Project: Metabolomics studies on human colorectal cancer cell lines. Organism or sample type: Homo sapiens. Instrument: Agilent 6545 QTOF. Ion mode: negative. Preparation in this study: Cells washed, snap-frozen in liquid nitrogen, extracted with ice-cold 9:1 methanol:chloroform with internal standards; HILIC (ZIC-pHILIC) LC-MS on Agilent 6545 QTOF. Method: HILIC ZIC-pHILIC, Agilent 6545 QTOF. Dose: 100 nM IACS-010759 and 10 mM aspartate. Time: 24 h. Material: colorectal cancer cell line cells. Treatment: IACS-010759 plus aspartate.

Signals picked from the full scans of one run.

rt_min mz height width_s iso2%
4.11 233.020 2.0e3 10 -
4.12 765.562 6.4e3 9 -
4.13 560.900 4.8e3 7 -
4.13 1171.976 1.9e3 33 -
4.13 739.508 1.8e3 19 -
4.16 247.456 4.3e3 11 -
4.16 554.309 3.1e3 37 -
4.16 250.979 2.5e3 20 -
4.16 480.969 2.1e3 55 -
4.17 436.282 5.2e3 39 -
4.17 258.170 4.0e3 26 -
4.17 258.191 2.2e3 7 -
4.17 188.035 2.1e3 5 -
4.18 436.307 2.6e3 22 -
4.18 257.159 2.5e3 24 -
4.18 435.248 2.3e3 14 -
4.19 474.309 3.3e3 16 -
4.19 301.160 2.0e3 3 -
4.20 452.277 4.6e3 39 -
4.20 452.302 2.6e3 8 -
4.20 237.080 2.1e3 14 -
4.21 556.325 5.7e3 39 -
4.22 480.334 2.9e3 12 -
4.24 544.991 3.5e3 7 -
4.24 312.173 3.3e3 24 -
4.24 1044.931 1.8e3 53 -
4.25 271.141 3.4e3 12 -
4.25 437.283 2.5e3 16 -
4.25 299.145 2.3e3 17 -
4.26 450.261 2.9e3 30 -
4.26 225.169 2.1e3 12 -
4.26 129.092 1.9e3 7 -
4.27 201.113 3.2e3 30 -
4.27 894.942 3.1e3 147 -
4.27 262.144 2.1e3 47 -
4.27 113.061 2.1e3 26 -
4.28 473.424 3.3e3 9 -
4.28 240.160 2.4e3 29 -
4.29 223.170 5.3e3 93 -
4.29 225.111 3.2e3 19 -
